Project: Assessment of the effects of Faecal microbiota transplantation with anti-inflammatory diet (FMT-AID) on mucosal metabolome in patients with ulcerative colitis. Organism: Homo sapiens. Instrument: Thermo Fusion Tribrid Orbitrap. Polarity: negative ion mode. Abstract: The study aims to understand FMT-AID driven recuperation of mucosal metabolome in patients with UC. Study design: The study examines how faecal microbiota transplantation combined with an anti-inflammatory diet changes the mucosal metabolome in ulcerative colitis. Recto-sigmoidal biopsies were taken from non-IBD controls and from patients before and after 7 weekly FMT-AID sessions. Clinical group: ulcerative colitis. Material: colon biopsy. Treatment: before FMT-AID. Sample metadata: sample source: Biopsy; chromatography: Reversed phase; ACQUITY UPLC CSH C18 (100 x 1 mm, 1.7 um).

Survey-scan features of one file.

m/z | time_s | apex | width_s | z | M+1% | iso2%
391.0650 | 74 | 9.6e3 | 9 | - | - | -
197.8037 | 76 | 2.3e4 | 14 | - | - | -
256.9966 | 76 | 1.9e4 | 44 | - | - | -
241.7580 | 76 | 1.7e4 | 18 | - | - | -
243.7553 | 76 | 1.5e4 | 27 | - | - | -
156.9673 | 76 | 1.2e4 | 20 | - | - | -
160.0663 | 76 | 9.5e3 | 36 | - | - | -
154.8687 | 77 | 2.7e4 | 41 | - | - | -
217.8834 | 77 | 2.2e4 | 32 | - | - | -
136.9176 | 77 | 1.7e4 | 34 | - | - | -
80.9167 | 77 | 1.5e4 | 39 | - | - | -
161.0263 | 79 | 5.2e4 | 30 | - | - | -
157.8628 | 79 | 3.5e4 | 53 | - | - | -
268.8704 | 79 | 2.3e4 | 39 | - | - | -
211.8940 | 79 | 1.5e4 | 32 | - | - | -
318.9967 | 79 | 1.4e4 | 27 | - | - | -
297.9187 | 79 | 1.3e4 | 27 | - | - | -
361.8765 | 79 | 1.2e4 | 23 | - | - | -
260.9252 | 79 | 1.0e4 | 21 | - | - | -
270.8675 | 79 | 9.5e3 | 9 | - | - | -
225.8286 | 79 | 9.3e3 | 12 | - | - | -
156.9252 | 81 | 1.1e5 | 30 | - | - | -
221.8345 | 81 | 8.2e4 | 42 | - | - | -
208.8670 | 81 | 1.9e4 | 39 | - | - | -
359.8795 | 81 | 1.4e4 | 27 | - | - | -
320.8927 | 81 | 1.1e4 | 23 | - | - | -
223.8316 | 83 | 5.5e4 | 28 | - | - | -
216.8988 | 83 | 3.6e4 | 30 | - | - | -
206.8700 | 83 | 2.6e4 | 39 | - | - | -
314.8964 | 83 | 1.5e4 | 14 | - | - | -
188.8660 | 83 | 1.2e4 | 25 | - | - | -
330.8705 | 83 | 1.2e4 | 11 | - | - | -
300.0257 | 83 | 1.2e4 | 18 | - | - | -
296.9784 | 83 | 1.1e4 | 12 | - | - | -
159.9391 | 83 | 1.1e4 | 25 | - | - | -
341.7937 | 83 | 8.8e3 | 9 | - | - | -
96.9713 | 84 | 3.0e4 | 7 | - | - | -
159.9652 | 84 | 2.8e4 | 41 | - | - | -
154.9751 | 84 | 2.8e4 | 184 | - | - | -
274.8874 | 84 | 2.4e4 | 23 | - | - | -
214.8841 | 84 | 2.0e4 | 27 | - | - | -
336.8876 | 84 | 1.9e4 | 23 | - | - | -
254.9024 | 84 | 1.2e4 | 20 | - | - | -
198.8884 | 84 | 9.4e3 | 23 | - | - | -
440.9519 | 84 | 8.5e3 | 11 | - | - | -
164.9570 | 86 | 5.7e4 | 21 | - | - | -
231.8634 | 86 | 3.0e4 | 25 | - | - | -
91.0126 | 86 | 2.9e4 | 16 | - | - | -
216.9191 | 86 | 2.5e4 | 27 | - | - | -
241.8923 | 86 | 2.0e4 | 18 | - | - | -
181.9473 | 86 | 1.7e4 | 14 | - | - | -
226.9277 | 86 | 1.6e4 | 23 | - | - | -
275.8896 | 86 | 1.4e4 | 23 | - | - | -
278.8992 | 86 | 1.2e4 | 7 | - | - | -
218.8959 | 86 | 1.2e4 | 27 | - | - | -
161.9136 | 86 | 1.2e4 | 23 | - | - | -
172.9856 | 86 | 1.1e4 | 11 | - | - | -
436.9400 | 86 | 1.0e4 | 14 | - | - | -
233.8604 | 86 | 9.2e3 | 11 | - | - | -
208.9833 | 88 | 4.0e4 | 18 | - | - | -
318.9783 | 88 | 3.4e4 | 37 | - | - | -
126.9049 | 88 | 2.9e4 | 44 | - | - | -
212.8870 | 88 | 2.2e4 | 41 | - | - | -
159.8600 | 88 | 1.2e4 | 48 | - | - | -
270.9540 | 88 | 1.1e4 | 12 | - | - | -
239.9131 | 88 | 1.1e4 | 11 | - | - | -
259.0333 | 88 | 1.0e4 | 12 | - | - | -
146.9830 | 90 | 9.9e4 | 23 | - | - | -
208.9536 | 90 | 4.2e4 | 27 | - | - | -
223.9182 | 90 | 4.0e4 | 11 | - | - | -
218.9825 | 90 | 3.5e4 | 11 | - | - | -
148.9800 | 90 | 3.3e4 | 21 | - | - | -
420.0217 | 90 | 2.9e4 | 18 | - | - | -
233.9470 | 90 | 2.6e4 | 12 | - | - | -
347.9108 | 90 | 2.0e4 | 30 | - | - | -
210.9507 | 90 | 1.5e4 | 23 | - | - | -
259.0666 | 90 | 1.3e4 | 14 | - | - | -
225.9152 | 90 | 1.0e4 | 12 | - | - | -
346.9920 | 90 | 9.5e3 | 11 | - | - | -
404.0538 | 90 | 9.1e3 | 7 | - | - | -
541.0345 | 90 | 8.6e3 | 9 | - | - | -
317.9847 | 90 | 8.2e3 | 20 | - | - | -
157.0118 | 92 | 5.2e4 | 11 | - | - | -
327.0102 | 92 | 3.3e4 | 16 | - | - | -
197.7775 | 92 | 2.4e4 | 44 | - | - | -
224.8270 | 92 | 2.1e4 | 36 | - | - | -
231.9995 | 92 | 2.1e4 | 32 | - | - | -
222.8300 | 92 | 2.0e4 | 39 | - | - | -
179.8421 | 92 | 1.5e4 | 32 | - | - | -
434.0710 | 92 | 1.2e4 | 11 | - | - | -
273.9663 | 92 | 9.8e3 | 9 | - | - | -
380.0037 | 93 | 1.9e4 | 18 | - | - | -
199.8100 | 93 | 1.7e4 | 27 | - | - | -
80.9760 | 93 | 1.3e4 | 20 | - | - | -
328.0587 | 93 | 1.1e4 | 16 | - | - | -
262.7645 | 93 | 1.0e4 | 37 | - | - | -
357.9399 | 93 | 8.4e3 | 9 | - | - | -
374.9400 | 93 | 8.4e3 | 11 | - | - | -
199.0013 | 95 | 5.9e4 | 62 | - | - | -
90.9944 | 95 | 2.9e4 | 14 | - | - | -
195.7807 | 95 | 2.3e4 | 28 | - | - | -
148.9621 | 95 | 2.0e4 | 12 | - | - | -
613.1410 | 95 | 1.6e4 | 18 | - | - | -
286.9707 | 95 | 1.4e4 | 34 | - | - | -
226.9495 | 95 | 1.3e4 | 39 | - | - | -
249.0552 | 95 | 1.3e4 | 25 | - | - | -
199.7740 | 95 | 1.3e4 | 48 | - | - | -
197.8405 | 95 | 1.2e4 | 23 | - | - | -
211.0015 | 95 | 1.1e4 | 18 | - | - | -
296.9995 | 95 | 1.1e4 | 67 | - | - | -
124.9816 | 95 | 9.1e3 | 12 | - | - | -
118.9985 | 95 | 8.2e3 | 18 | - | - | -
73.0293 | 95 | 6.5e3 | 9 | - | - | -
346.0561 | 97 | 1.6e4 | 18 | - | - | -
277.7702 | 97 | 1.5e4 | 28 | - | - | -
114.0195 | 97 | 1.4e4 | 250 | - | - | -
156.0302 | 97 | 9.9e3 | 16 | - | - | -
100.0039 | 97 | 7.6e3 | 16 | - | - | -
272.0002 | 99 | 7.8e4 | 73 | - | - | -
138.9332 | 99 | 7.4e4 | 20 | - | - | -
197.8026 | 99 | 4.4e4 | 14 | - | - | -
166.9751 | 99 | 2.6e4 | 46 | - | - | -
164.8393 | 99 | 2.5e4 | 14 | - | - | -
200.9039 | 99 | 1.7e4 | 18 | - | - | -
358.0082 | 99 | 1.2e4 | 16 | - | - | -
217.0831 | 99 | 1.2e4 | 12 | - | - | -
404.6553 | 99 | 1.1e4 | 14 | - | - | -
172.8713 | 99 | 1.1e4 | 20 | - | - | -
184.9387 | 99 | 1.0e4 | 7 | - | - | -
406.6521 | 99 | 9.4e3 | 9 | - | - | -
213.8734 | 99 | 9.1e3 | 27 | - | - | -
172.8679 | 99 | 8.2e3 | 20 | - | - | -
170.9410 | 99 | 8.1e3 | 12 | - | - | -
192.8722 | 99 | 7.8e3 | 7 | - | - | -
168.9490 | 99 | 7.5e3 | 12 | - | - | -
166.0179 | 99 | 7.3e3 | 18 | - | - | -
197.8131 | 100 | 3.4e4 | 53 | - | - | -
195.8059 | 100 | 3.3e4 | 23 | - | - | -
168.9439 | 100 | 2.8e4 | 20 | - | - | -
140.9303 | 100 | 2.6e4 | 18 | - | - | -
445.6756 | 100 | 2.5e4 | 20 | - | - | -
467.7159 | 100 | 1.8e4 | 20 | - | - | -
199.8995 | 100 | 1.6e4 | 41 | - | - | -
158.8927 | 100 | 1.4e4 | 16 | - | - | -
199.8357 | 100 | 1.4e4 | 53 | - | - | -
219.8627 | 100 | 1.4e4 | 30 | - | - | -
297.7335 | 100 | 1.3e4 | 34 | - | - | -
241.7935 | 100 | 1.3e4 | 28 | - | - | -
224.8830 | 100 | 1.3e4 | 18 | - | - | -
195.8197 | 100 | 1.2e4 | 18 | - | - | -
190.8751 | 100 | 1.2e4 | 14 | - | - | -
128.8813 | 100 | 1.1e4 | 18 | - | - | -
295.7364 | 100 | 1.0e4 | 30 | - | - | -
216.8895 | 100 | 1.0e4 | 41 | - | - | -
212.8571 | 100 | 1.0e4 | 12 | - | - | -
201.8706 | 100 | 9.9e3 | 20 | - | - | -
178.8788 | 100 | 9.4e3 | 16 | - | - | -
441.6815 | 102 | 1.1e5 | 20 | - | - | -
439.6845 | 102 | 9.0e4 | 20 | - | - | -
443.6785 | 102 | 6.3e4 | 20 | - | - | -
203.7991 | 102 | 4.9e4 | 48 | - | - | -
294.0292 | 102 | 4.6e4 | 27 | - | - | -
104.9537 | 102 | 4.2e4 | 34 | - | - | -
146.8667 | 102 | 2.0e4 | 18 | - | - | -
316.7074 | 102 | 1.9e4 | 39 | - | - | -
222.8860 | 102 | 1.8e4 | 20 | - | - | -
471.7098 | 102 | 1.3e4 | 16 | - | - | -
314.7103 | 102 | 1.3e4 | 27 | - | - | -
188.9076 | 102 | 1.3e4 | 30 | - | - | -
447.6726 | 102 | 9.5e3 | 11 | - | - | -
81.9781 | 102 | 7.7e3 | 18 | - | - | -
366.0575 | 102 | 5.9e3 | 12 | - | - | -
196.8115 | 104 | 1.0e5 | 48 | 1 | 12 | -
156.8955 | 104 | 9.1e4 | 20 | - | - | -
217.8656 | 104 | 8.7e4 | 28 | - | - | -
197.8135 | 104 | 3.9e4 | 21 | - | - | -
195.8165 | 104 | 3.7e4 | 44 | - | - | -
437.6876 | 104 | 3.5e4 | 21 | - | - | -
162.8422 | 104 | 2.9e4 | 20 | - | - | -
164.8395 | 104 | 2.4e4 | 11 | - | - | -
150.8866 | 104 | 2.2e4 | 18 | - | - | -
199.8106 | 104 | 1.9e4 | 23 | - | - | -
189.8710 | 104 | 1.9e4 | 28 | - | - | -
156.9158 | 104 | 1.4e4 | 20 | - | - | -
318.7044 | 104 | 1.3e4 | 34 | - | - | -
224.9799 | 104 | 1.2e4 | 7 | - | - | -
311.0380 | 104 | 1.1e4 | 21 | - | - | -
158.8466 | 104 | 1.0e4 | 32 | - | - | -
186.0773 | 104 | 9.9e3 | 28 | - | - | -
161.8423 | 104 | 8.8e3 | 14 | - | - | -
132.9673 | 104 | 8.0e3 | 18 | - | - | -
160.8436 | 104 | 7.1e3 | 11 | - | - | -
197.8027 | 106 | 4.3e4 | 16 | - | - | -
154.9187 | 106 | 3.8e4 | 25 | - | - | -
177.8448 | 106 | 3.3e4 | 32 | - | - | -
126.9049 | 106 | 2.4e4 | 44 | - | - | -
96.9220 | 106 | 2.1e4 | 25 | - | - | -
144.8697 | 106 | 2.0e4 | 16 | - | - | -
197.8152 | 106 | 1.5e4 | 25 | - | - | -
195.8181 | 106 | 1.5e4 | 27 | - | - | -
264.1373 | 106 | 1.3e4 | 27 | - | - | -
170.8708 | 106 | 1.3e4 | 30 | - | - | -
122.8941 | 106 | 1.2e4 | 43 | - | - | -
181.9175 | 106 | 1.1e4 | 32 | - | - | -
180.8596 | 106 | 1.0e4 | 14 | - | - | -
221.8250 | 106 | 9.9e3 | 16 | - | - | -
260.7674 | 106 | 9.0e3 | 34 | - | - | -
254.9810 | 106 | 8.9e3 | 9 | - | - | -
136.9323 | 106 | 8.0e3 | 18 | - | - | -
465.7192 | 106 | 7.3e3 | 14 | - | - | -
302.0664 | 107 | 9.9e4 | 23 | 1 | 10 | 33
227.8945 | 107 | 3.6e4 | 36 | - | - | -
174.8872 | 107 | 3.5e4 | 28 | - | - | -
135.9019 | 107 | 2.9e4 | 41 | - | - | -
152.8837 | 107 | 2.3e4 | 16 | - | - | -
195.8070 | 107 | 2.2e4 | 16 | - | - | -
469.7128 | 107 | 2.0e4 | 20 | - | - | -
199.8735 | 107 | 1.8e4 | 21 | - | - | -
279.7673 | 107 | 1.6e4 | 30 | - | - | -
315.8848 | 107 | 1.5e4 | 14 | - | - | -
317.8819 | 107 | 1.3e4 | 7 | - | - | -
176.8842 | 107 | 1.1e4 | 20 | - | - | -
408.0682 | 107 | 1.1e4 | 27 | - | - | -
207.0683 | 107 | 1.0e4 | 135 | - | - | -
166.8350 | 107 | 1.0e4 | 16 | - | - | -
214.8543 | 107 | 1.0e4 | 14 | - | - | -
154.8807 | 107 | 8.5e3 | 11 | - | - | -
293.9821 | 107 | 7.2e3 | 16 | - | - | -
279.9081 | 109 | 5.1e4 | 18 | - | - | -
166.9243 | 109 | 5.0e4 | 32 | - | - | -
286.9254 | 109 | 4.5e4 | 12 | - | - | -
288.9225 | 109 | 4.4e4 | 11 | - | - | -
127.8702 | 109 | 3.2e4 | 52 | - | - | -
197.7776 | 109 | 2.8e4 | 16 | - | - | -
248.9785 | 109 | 2.7e4 | 16 | - | - | -
250.9489 | 109 | 2.7e4 | 11 | - | - | -
179.8421 | 109 | 2.6e4 | 18 | - | - | -
136.0282 | 109 | 2.2e4 | 18 | - | - | -
252.9457 | 109 | 2.0e4 | 9 | - | - | -
290.9195 | 109 | 1.5e4 | 9 | - | - | -
250.9757 | 109 | 8.7e3 | 9 | - | - | -
145.0870 | 109 | 8.4e3 | 7 | - | - | -
257.9607 | 109 | 7.9e3 | 18 | - | - | -
197.9024 | 111 | 4.7e4 | 36 | - | - | -
161.8499 | 111 | 4.3e4 | 30 | - | - | -
163.8469 | 111 | 4.0e4 | 28 | - | - | -
192.9900 | 111 | 2.4e4 | 12 | - | - | -
281.9052 | 111 | 2.2e4 | 16 | - | - | -
211.8309 | 111 | 1.9e4 | 25 | - | - | -
181.0367 | 111 | 1.9e4 | 18 | - | - | -
195.7831 | 111 | 1.6e4 | 16 | - | - | -
92.0253 | 111 | 1.5e4 | 16 | - | - | -
237.9358 | 111 | 1.3e4 | 11 | - | - | -
165.8440 | 111 | 1.2e4 | 21 | - | - | -
164.0120 | 113 | 1.0e5 | 12 | - | - | -
125.8731 | 113 | 4.9e4 | 59 | - | - | -
247.9646 | 113 | 4.5e4 | 12 | - | - | -
264.0741 | 113 | 4.3e4 | 14 | - | - | -
203.8444 | 113 | 3.3e4 | 30 | - | - | -
128.0374 | 113 | 3.2e4 | 12 | - | - | -
119.9469 | 113 | 2.8e4 | 39 | - | - | -
243.9528 | 113 | 1.3e4 | 9 | - | - | -
260.9775 | 113 | 1.3e4 | 12 | - | - | -
128.0392 | 113 | 1.2e4 | 12 | - | - | -
181.8377 | 113 | 1.2e4 | 28 | - | - | -
225.8459 | 115 | 1.1e5 | 9 | - | - | -
220.8554 | 115 | 8.0e4 | 11 | - | - | -
226.0123 | 115 | 7.5e4 | 16 | - | - | -
185.8751 | 115 | 5.3e4 | 12 | 1 | 21 | 49
222.8114 | 115 | 5.0e4 | 9 | - | - | -
128.0380 | 115 | 3.9e4 | 12 | - | - | -
166.0090 | 115 | 3.1e4 | 12 | - | - | -
247.9943 | 115 | 2.8e4 | 14 | - | - | -
258.8191 | 115 | 2.5e4 | 11 | - | - | -
128.0197 | 115 | 2.0e4 | 16 | - | - | -
286.8817 | 115 | 1.9e4 | 9 | - | - | -
219.8565 | 115 | 1.8e4 | 9 | - | - | -
210.0173 | 115 | 1.8e4 | 18 | - | - | -
249.9617 | 115 | 1.7e4 | 12 | - | - | -
184.8787 | 115 | 1.6e4 | 12 | - | - | -
369.9243 | 115 | 8.8e3 | 9 | - | - | -
279.0600 | 116 | 5.2e4 | 12 | - | - | -
252.9003 | 116 | 5.0e4 | 12 | - | - | -
257.0781 | 116 | 4.9e4 | 11 | - | - | -
219.8455 | 116 | 4.7e4 | 27 | - | - | -
254.8974 | 116 | 3.6e4 | 11 | - | - | -
247.9848 | 116 | 3.4e4 | 16 | - | - | -
221.8426 | 116 | 3.1e4 | 27 | - | - | -
267.8482 | 116 | 2.7e4 | 32 | - | - | -
244.8582 | 116 | 2.5e4 | 9 | - | - | -
256.8221 | 116 | 2.4e4 | 12 | - | - | -
299.8292 | 116 | 2.3e4 | 7 | - | - | -
253.8270 | 116 | 2.3e4 | 12 | - | - | -
348.8883 | 116 | 2.2e4 | 11 | - | - | -
262.9291 | 116 | 2.2e4 | 14 | - | - | -
229.8821 | 116 | 2.2e4 | 9 | - | - | -
231.8808 | 116 | 2.1e4 | 14 | - | - | -
230.8431 | 116 | 1.9e4 | 7 | - | - | -
129.0323 | 116 | 1.9e4 | 16 | - | - | -
267.9533 | 116 | 1.9e4 | 12 | - | - | -
232.9149 | 116 | 1.8e4 | 36 | - | - | -
348.0183 | 116 | 1.7e4 | 11 | - | - | -
290.9291 | 116 | 1.7e4 | 20 | - | - | -
277.8610 | 116 | 1.6e4 | 9 | - | - | -
261.8134 | 116 | 1.6e4 | 12 | - | - | -
233.8778 | 116 | 1.6e4 | 14 | - | - | -
315.9520 | 116 | 1.5e4 | 12 | - | - | -
264.9812 | 116 | 1.4e4 | 21 | - | - | -
253.9816 | 116 | 1.3e4 | 14 | - | - | -
292.9262 | 116 | 1.3e4 | 23 | - | - | -
298.9058 | 116 | 1.1e4 | 14 | - | - | -
367.9275 | 116 | 1.0e4 | 18 | - | - | -
277.8770 | 116 | 9.2e3 | 16 | - | - | -
137.8989 | 116 | 9.2e3 | 30 | - | - | -
342.0442 | 116 | 9.1e3 | 11 | - | - | -
160.0615 | 118 | 7.7e4 | 16 | - | - | -
257.9934 | 118 | 7.2e4 | 16 | - | - | -
265.8511 | 118 | 4.1e4 | 32 | - | - | -
278.8285 | 118 | 3.5e4 | 9 | - | - | -
91.0129 | 118 | 3.3e4 | 34 | - | - | -
228.8461 | 118 | 3.1e4 | 11 | - | - | -
227.9606 | 118 | 3.0e4 | 18 | - | - | -
280.8256 | 118 | 2.5e4 | 9 | - | - | -
128.0323 | 118 | 2.5e4 | 12 | - | - | -
288.1203 | 118 | 2.4e4 | 16 | - | - | -
263.8525 | 118 | 2.2e4 | 11 | - | - | -
128.0186 | 118 | 2.1e4 | 14 | - | - | -
301.8264 | 118 | 2.0e4 | 9 | - | - | -
325.9808 | 118 | 2.0e4 | 20 | - | - | -
311.8834 | 118 | 2.0e4 | 7 | - | - | -
229.8744 | 118 | 2.0e4 | 39 | - | - | -
358.0471 | 118 | 1.9e4 | 11 | - | - | -
350.8854 | 118 | 1.7e4 | 7 | - | - | -
315.8335 | 118 | 1.7e4 | 12 | - | - | -
246.9346 | 118 | 1.7e4 | 7 | - | - | -
375.0260 | 118 | 1.6e4 | 14 | - | - | -
176.8749 | 118 | 1.5e4 | 12 | - | - | -
163.8973 | 118 | 1.2e4 | 11 | - | - | -
322.9401 | 118 | 1.2e4 | 21 | - | - | -
300.9027 | 118 | 1.1e4 | 12 | - | - | -
317.8307 | 118 | 1.0e4 | 23 | - | - | -
403.9040 | 118 | 1.0e4 | 7 | - | - | -
312.9116 | 118 | 7.5e3 | 9 | - | - | -
372.1050 | 120 | 9.0e4 | 16 | 1 | 16 | -
275.0176 | 120 | 8.3e4 | 71 | - | - | -
272.9579 | 120 | 4.4e4 | 18 | - | - | -
216.9853 | 120 | 3.7e4 | 18 | - | - | -
111.0086 | 120 | 3.2e4 | 36 | - | - | -
128.0507 | 120 | 3.0e4 | 16 | - | - | -
213.0129 | 120 | 2.5e4 | 16 | - | - | -
203.0187 | 120 | 2.4e4 | 16 | - | - | -
275.8799 | 120 | 2.4e4 | 39 | - | - | -
264.0102 | 120 | 2.3e4 | 28 | - | - | -
140.9938 | 120 | 1.4e4 | 12 | - | - | -
271.0063 | 120 | 1.4e4 | 11 | - | - | -
174.9779 | 120 | 1.3e4 | 20 | - | - | -
395.1322 | 120 | 1.1e4 | 28 | - | - | -
133.0505 | 120 | 1.1e4 | 414 | - | - | -
308.0543 | 120 | 1.0e4 | 12 | - | - | -
183.8483 | 120 | 1.0e4 | 7 | - | - | -
238.0254 | 120 | 9.9e3 | 21 | - | - | -
119.9074 | 120 | 9.8e3 | 7 | - | - | -
325.8624 | 120 | 7.1e3 | 7 | - | - | -
164.8954 | 120 | 6.8e3 | 41 | - | - | -
289.9369 | 122 | 1.0e5 | 27 | - | - | -
271.0574 | 122 | 2.2e4 | 30 | - | - | -
170.8332 | 122 | 1.4e4 | 7 | - | - | -
259.0074 | 122 | 1.3e4 | 37 | - | - | -
268.0440 | 122 | 1.1e4 | 20 | - | - | -
132.8677 | 122 | 9.8e3 | 12 | - | - | -
213.0018 | 122 | 7.0e3 | 20 | - | - | -
85.0293 | 122 | 6.4e3 | 16 | - | - | -
244.0464 | 123 | 2.4e4 | 25 | - | - | -
241.8921 | 123 | 1.6e4 | 112 | - | - | -
245.9480 | 123 | 9.1e3 | 20 | - | - | -
280.9893 | 123 | 6.9e3 | 11 | - | - | -
187.8888 | 123 | 6.7e3 | 11 | - | - | -
164.9569 | 125 | 5.2e4 | 114 | - | - | -
155.0097 | 125 | 2.4e4 | 43 | - | - | -
145.0141 | 125 | 2.0e4 | 46 | - | - | -
261.9419 | 125 | 1.5e4 | 27 | - | - | -
266.0285 | 125 | 1.5e4 | 23 | - | - | -
172.9623 | 125 | 1.4e4 | 20 | - | - | -
197.9402 | 125 | 7.2e3 | 11 | - | - | -
404.1313 | 125 | 7.1e3 | 9 | - | - | -
159.9390 | 127 | 8.6e4 | 261 | - | - | -
242.0072 | 127 | 8.4e4 | 12 | - | - | -
91.0131 | 127 | 3.5e4 | 9 | - | - | -
146.9232 | 127 | 2.0e4 | 28 | - | - | -
312.9491 | 127 | 1.5e4 | 25 | - | - | -
118.9984 | 127 | 1.4e4 | 73 | - | - | -
357.9243 | 127 | 9.3e3 | 18 | - | - | -
194.9058 | 127 | 6.4e3 | 20 | - | - | -
327.9137 | 127 | 5.3e3 | 11 | - | - | -
90.9936 | 129 | 3.4e4 | 9 | - | - | -
204.9424 | 129 | 3.4e4 | 117 | - | - | -
91.0124 | 129 | 3.2e4 | 11 | - | - | -
237.9946 | 129 | 3.0e4 | 16 | - | - | -
267.0253 | 129 | 2.0e4 | 20 | - | - | -
305.9318 | 129 | 2.0e4 | 28 | - | - | -
